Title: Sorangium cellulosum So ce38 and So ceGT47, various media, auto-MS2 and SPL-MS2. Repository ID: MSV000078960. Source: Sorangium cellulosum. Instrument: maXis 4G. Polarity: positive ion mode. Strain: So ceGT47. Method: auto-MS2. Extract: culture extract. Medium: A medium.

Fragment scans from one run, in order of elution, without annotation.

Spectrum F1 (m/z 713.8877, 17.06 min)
  207.2105/110
  270.2827/34
  285.2570/150
  286.2570/31
  287.2719/27
  302.2827/159
  303.2871/57
  304.2996/247
  305.3044/61
  347.3114/38
  348.3243/261
  349.3277/48
  350.3027/78
  350.3322/28
  554.5272/451
  555.5305/188
  556.5353/87
  557.5457/52
  558.5228/138
  559.5191/30
  571.1779/35
  572.5370/999
  573.5406/431
  574.5200/198
  574.5514/190
  575.5258/86
  575.5518/103
  576.5341/293
  577.5362/56
  650.5095/86
  652.5065/58
  695.5449/34
  696.5516/40

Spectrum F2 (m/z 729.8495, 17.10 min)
  207.2105/35
  285.2566/214
  286.2603/45
  302.2832/131
  303.2852/44
  304.2982/118
  305.3061/59
  344.2921/46
  362.3047/67
  362.3406/56
  363.3057/43
  364.3199/151
  451.3810/37
  550.4976/37
  552.5117/73
  559.5065/93
  560.5075/49
  568.5057/106
  569.5124/90
  570.5217/346
  570.5527/102
  571.5256/187
  572.5350/48
  573.4803/38
  586.5163/252
  587.5171/115
  587.5563/46
  588.5319/999
  589.5364/390
  590.5435/125
  591.5513/53
  650.5065/106
  660.5320/51
  683.6503/36
  711.5452/58
  713.5565/36

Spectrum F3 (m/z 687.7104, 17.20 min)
  229.1430/62
  250.2572/41
  269.1736/46
  279.2686/45
  306.2790/117
  307.2872/54
  337.2744/70
  338.2768/59
  395.2545/84
  409.2581/52
  531.4032/50
  532.4065/64
  547.5063/999
  548.5092/385
  549.5135/69
  631.4995/43
  684.4500/75
  685.4589/182

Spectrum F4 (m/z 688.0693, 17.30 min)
  249.2589/76
  279.2692/69
  305.2852/61
  306.2823/47
  307.2865/52
  383.2607/61
  395.2567/143
  396.2563/43
  419.2331/47
  531.4775/71
  545.4525/47
  547.5060/999
  548.5105/392
  549.5121/89
  643.4989/75
  644.5085/53
  685.4637/76
  686.4648/69
  686.5451/100

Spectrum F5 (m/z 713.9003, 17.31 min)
  207.2111/68
  270.2791/38
  285.2569/122
  286.2577/29
  287.2743/26
  302.2827/172
  303.2859/38
  304.2995/127
  305.3011/42
  320.2919/33
  348.2897/29
  348.3264/174
  349.3278/73
  350.3036/53
  540.5125/28
  547.5071/51
  554.5284/389
  555.5305/165
  556.4744/39
  556.5085/62
  556.5410/176
  557.5103/44
  557.5441/65
  558.5225/202
  559.5275/41
  572.5379/999
  573.5417/397
  574.5215/131
  574.5517/308
  575.5574/121
  576.5342/308
  577.5381/35
  586.5126/35
  652.5096/31
  654.5194/29
  695.5489/47

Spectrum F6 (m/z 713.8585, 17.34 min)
  207.2112/50
  267.2654/48
  285.2560/158
  286.2614/42
  287.2747/37
  302.2837/214
  303.2859/55
  304.2989/218
  305.3022/55
  341.3036/61
  348.3252/274
  349.3281/49
  350.3058/101
  359.3121/35
  360.3231/34
  554.5272/527
  555.4703/51
  555.5314/180
  556.5045/41
  556.5441/162
  557.5148/44
  557.5405/64
  558.5225/156
  559.5154/56
  572.5380/999
  573.5399/494
  574.5521/238
  575.5544/104
  576.5341/264
  577.5392/69
  650.5111/77
  652.5042/37
  653.5069/36
  688.5307/39
  695.5469/53
  697.5558/42

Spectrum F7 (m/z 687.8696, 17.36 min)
  173.0218/55
  179.1795/28
  249.2584/44
  279.2669/50
  305.2834/74
  306.2798/68
  338.2757/29
  383.2544/46
  395.2548/136
  396.2589/34
  547.5060/999
  548.5104/409
  549.5107/66
  550.5168/31
  643.5036/94
  644.5069/53
  685.4616/58

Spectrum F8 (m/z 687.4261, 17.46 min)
  165.1639/53
  247.2417/58
  249.2553/50
  263.2725/48
  279.2675/76
  305.2830/71
  306.2814/50
  395.2570/203
  396.2563/73
  547.5070/999
  548.5089/513
  549.5165/89
  643.5002/62
  685.4658/128

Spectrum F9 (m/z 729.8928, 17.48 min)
  207.2091/44
  266.2480/41
  285.2578/180
  286.2626/65
  287.2734/66
  302.2825/115
  303.2870/58
  304.2995/288
  305.3013/68
  362.3065/58
  362.3393/85
  363.3102/40
  364.3200/155
  365.3231/70
  552.5143/111
  553.5128/41
  559.5068/120
  560.5118/39
  568.5034/68
  568.5472/41
  569.5502/37
  570.5221/479
  570.5580/145
  571.5278/176
  572.5347/50
  572.5645/43
  574.5173/68
  586.5197/128
  586.5486/116
  587.5190/149
  588.5327/999
  588.5656/241
  589.5368/499
  589.5707/154
  590.5455/205
  711.5471/49

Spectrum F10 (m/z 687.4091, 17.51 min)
  173.0226/71
  249.2577/78
  263.2377/46
  279.2663/56
  281.2802/55
  305.2813/93
  306.2811/92
  307.2974/93
  383.2508/43
  395.2548/206
  396.2585/55
  547.5063/999
  548.5106/416
  549.5142/89
  643.5028/103
  644.5040/90
  645.5083/45
  685.4615/106

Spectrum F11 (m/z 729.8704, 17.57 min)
  207.2128/55
  285.2566/237
  286.2626/49
  287.2730/51
  302.2827/122
  303.2875/67
  304.2995/287
  305.3041/51
  362.3054/59
  362.3407/74
  363.3409/36
  364.3195/174
  552.5095/131
  553.5172/39
  559.5051/131
  560.5090/96
  568.5045/71
  570.5223/394
  570.5580/160
  571.5270/215
  571.5580/56
  572.5345/79
  573.5488/45
  586.5181/81
  586.5529/44
  587.5156/46
  588.5331/999
  589.5369/477
  589.5726/93
  590.5439/157
  636.5380/43
  650.5108/37
  668.4960/58
  711.5427/62
  712.5459/44
  713.5586/48

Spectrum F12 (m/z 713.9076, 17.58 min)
  207.2116/77
  270.2808/48
  285.2584/189
  287.2749/73
  302.2854/179
  303.2865/72
  304.2990/231
  305.3038/48
  320.2935/42
  346.3117/41
  348.3242/253
  349.3292/84
  350.3043/106
  554.5277/498
  555.5305/185
  556.5421/170
  557.5460/111
  558.5234/132
  559.5067/45
  570.5556/32
  572.5381/999
  573.5402/479
  574.5522/330
  575.5026/39
  575.5533/106
  576.5326/321
  577.5428/60
  586.5152/36
  588.5352/45
  589.5489/37
  653.5143/41
  695.5438/75
  696.5515/50
  697.5624/62

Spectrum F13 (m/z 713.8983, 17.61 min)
  207.2112/63
  225.0934/31
  270.2795/38
  285.2573/121
  287.2709/65
  294.2813/38
  302.2832/203
  303.2856/58
  304.2990/285
  320.2961/33
  348.3242/325
  349.3271/100
  350.3043/98
  351.3067/31
  554.5262/399
  555.5303/184
  556.5419/156
  557.5444/80
  558.5213/234
  559.5288/31
  572.5380/999
  573.5405/431
  574.5511/332
  575.5526/98
  576.5336/350
  577.5398/49
  650.5107/58
  653.5078/30
  686.5497/54
  688.5242/48
  695.5446/32
  696.5527/35
  697.5558/32

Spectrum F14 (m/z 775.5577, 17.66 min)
  209.1897/49
  249.2209/76
  283.2413/116
  292.2629/50
  318.2771/82
  566.4902/321
  567.4934/163
  584.5035/784
  585.5063/349
  586.5099/143
  602.5132/999
  603.5150/450
  604.5251/183
  632.5244/73
  650.5112/112
  682.4780/103
  686.5448/67
  713.5570/52
  725.5172/133
  726.5239/60
  741.5540/48
  743.5329/51
  775.5576/58

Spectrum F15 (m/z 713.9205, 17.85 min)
  207.2096/99
  270.2800/46
  282.2768/80
  285.2578/151
  286.2636/43
  287.2729/61
  302.2836/253
  304.2988/211
  320.2932/54
  348.3250/285
  349.3292/82
  350.3069/83
  554.5271/475
  555.5314/251
  556.5405/263
  557.4837/68
  557.5459/96
  558.5219/117
  572.5383/999
  573.5385/595
  574.5530/502
  575.5572/212
  576.5349/289
  577.5381/56
  650.5142/66
  652.5054/86
  654.5173/56
  686.5526/53
  695.5435/77
  697.5589/41

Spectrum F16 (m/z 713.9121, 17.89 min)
  207.2110/75
  282.2782/49
  285.2571/120
  286.2607/42
  287.2738/34
  302.2841/178
  303.2884/42
  304.3006/137
  305.3037/45
  320.2917/35
  348.3239/182
  349.3271/174
  350.3059/73
  554.5267/496
  555.5306/163
  556.5433/244
  557.4920/55
  557.5484/97
  558.5239/125
  572.5382/999
  573.5393/488
  574.5520/397
  575.5547/170
  576.5341/214
  577.5369/62
  650.5121/37
  652.5118/37
  686.5449/61
  695.5479/75
  696.5592/51
  697.5612/40
  701.5543/35

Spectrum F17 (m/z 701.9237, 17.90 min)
  280.2654/30
  282.2795/38
  287.2741/35
  304.2997/320
  305.3029/71
  306.2770/38
  306.3079/44
  334.3097/301
  335.3165/59
  533.4905/43
  542.5267/431
  543.5314/138
  544.5306/31
  559.5062/432
  560.5377/999
  561.5418/304
  562.5450/96
  563.4991/49
  563.5364/32
  572.5380/56
  640.5024/43
  641.5087/55
  683.5453/101

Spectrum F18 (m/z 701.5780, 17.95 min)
  256.2647/34
  261.2586/40
  263.2374/26
  280.2625/40
  287.2747/73
  288.2766/28
  304.2986/382
  305.3023/124
  306.2807/30
  334.3093/209
  335.3130/68
  395.2501/30
  542.5278/618
  543.5312/204
  544.5318/39
  547.5077/29
  557.4920/120
  558.4921/37
  559.5065/320
  560.5374/999
  561.5408/473
  562.5389/79
  563.5038/40
  640.5042/70
  641.5031/32
  683.5478/43
  684.5549/30

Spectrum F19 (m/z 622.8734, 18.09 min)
  155.0107/58
  180.0444/66
  197.2259/50
  227.2373/82
  255.2678/650
  256.2718/182
  269.2837/599
  270.2863/133
  271.2625/249
  272.2678/78
  285.2785/273
  286.2821/97
  351.2318/50
  365.2439/141
  369.2393/249
  383.2538/76
  481.4951/137
  482.4989/95
  579.4720/999
  580.4755/344
  581.4748/107

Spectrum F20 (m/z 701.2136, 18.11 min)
  256.2629/49
  280.2642/40
  287.2724/49
  304.2993/519
  305.3027/89
  306.2769/77
  334.3103/269
  335.3133/46
  336.3204/42
  542.5270/616
  543.5306/224
  544.5323/53
  557.4898/61
  559.5076/396
  560.5378/999
  561.5414/511
  562.5422/48
  563.4990/46
  563.5377/40
  640.5037/115
  683.5464/67

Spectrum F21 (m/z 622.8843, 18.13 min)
  173.0198/46
  197.2286/67
  227.2370/73
  241.2512/76
  253.2527/73
  255.2688/999
  256.2717/165
  257.2750/45
  269.2836/785
  270.2880/240
  271.2625/360
  272.2660/112
  285.2770/251
  286.2838/64
  351.2276/56
  365.2413/86
  369.2390/345
  370.2390/56
  383.2564/74
  450.7184/47
  481.4958/175
  482.4984/52
  579.4723/837
  580.4769/323
  581.4751/121

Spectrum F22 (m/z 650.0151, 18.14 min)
  225.2195/37
  255.2674/37
  267.2687/31
  268.2640/78
  269.2827/151
  270.2863/42
  279.2682/65
  283.2625/30
  285.2794/59
  383.2539/90
  384.2570/56
  395.2549/40
  509.4905/999
  510.4937/466
  511.4976/105
  579.4711/31
  605.4876/143
  606.4893/93
  607.4962/31
  633.5057/32
  648.4914/30

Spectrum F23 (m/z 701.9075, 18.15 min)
  287.2729/55
  304.2990/367
  305.3048/71
  334.3099/287
  335.3131/67
  509.4890/65
  510.4917/48
  531.3954/40
  532.4078/53
  533.4145/44
  542.5276/553
  543.5301/236
  544.5330/43
  559.5065/348
  560.5373/999
  561.5399/345
  562.5406/98
  563.5013/47
  640.5052/45
  683.5381/54

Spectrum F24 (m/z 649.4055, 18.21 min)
  267.2663/32
  268.2596/41
  269.2842/106
  270.2860/79
  275.2005/52
  279.2686/73
  280.2726/48
  283.2633/31
  285.2786/63
  383.2537/74
  395.2555/34
  509.4911/999
  510.4926/380
  511.4991/38
  605.4871/212
  606.4903/110

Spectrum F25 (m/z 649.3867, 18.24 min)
  180.0403/58
  211.2409/48
  225.2193/98
  261.2591/37
  268.2647/95
  269.2827/191
  270.2878/67
  279.2683/85
  281.2838/40
  283.2636/38
  285.2781/43
  286.2793/36
  383.2542/117
  509.4904/999
  510.4942/307
  511.5017/98
  605.4878/248
  606.4915/140
  622.5169/110
  623.5189/64
  624.5077/36

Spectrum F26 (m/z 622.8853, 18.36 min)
  197.2258/73
  211.2430/49
  227.2371/60
  241.2511/46
  255.2682/928
  256.2705/287
  269.2837/875
  270.2866/160
  271.2624/240
  272.2664/114
  285.2778/157
  286.2823/57
  351.2308/75
  365.2448/106
  369.2393/303
  370.2390/44
  383.2558/130
  481.4962/116
  482.4996/60
  524.5351/52
  579.4732/999
  580.4759/539
  581.4765/73

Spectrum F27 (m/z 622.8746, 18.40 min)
  155.0113/40
  173.0209/41
  180.0427/47
  197.2257/68
  227.2375/109
  253.2530/38
  255.2678/999
  256.2715/237
  257.2755/50
  267.2706/49
  269.2839/795
  270.2875/135
  271.2639/224
  272.2674/93
  285.2789/240
  286.2827/115
  351.2261/41
  365.2446/92
  366.2474/39
  369.2391/214
  370.2416/90
  383.2545/89
  481.4958/116
  482.4976/124
  579.4739/866
  580.4755/320
  581.4771/87
  582.4863/38

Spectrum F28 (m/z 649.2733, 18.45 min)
  180.0393/48
  211.2400/57
  235.2406/51
  268.2631/58
  269.2846/160
  279.2675/116
  280.2729/41
  285.2773/81
  297.2803/67
  351.2552/52
  365.2444/47
  383.2570/170
  395.2533/58
  426.2995/46
  509.4912/999
  510.4941/308
  511.5002/41
  605.4881/349
  606.4888/167
  607.4979/67
  622.5154/255
  623.5179/74
  636.5306/53
  647.4864/78

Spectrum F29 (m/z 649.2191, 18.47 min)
  269.2831/306
  279.2690/147
  285.2780/106
  339.2883/70
  365.2442/76
  383.2546/152
  384.2517/60
  395.2560/49
  507.5132/66
  509.4901/999
  510.4920/441
  511.4980/59
  605.4890/349
  606.4899/141
  607.4941/64
  622.5130/181
  623.5213/114
  637.5294/50
  646.4957/50
  647.4865/104

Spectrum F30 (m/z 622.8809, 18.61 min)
  155.1799/50
  173.0211/86
  180.0405/51
  211.2440/70
  227.2368/57
  241.2539/57
  255.2680/978
  256.2725/184
  269.2834/999
  270.2852/157
  271.2634/223
  272.2647/82
  285.2784/215
  286.2796/71
  365.2445/139
  369.2390/330
  370.2448/79
  383.2528/60
  481.4939/130
  482.4959/66
  579.4712/762
  580.4767/279
  581.4797/104
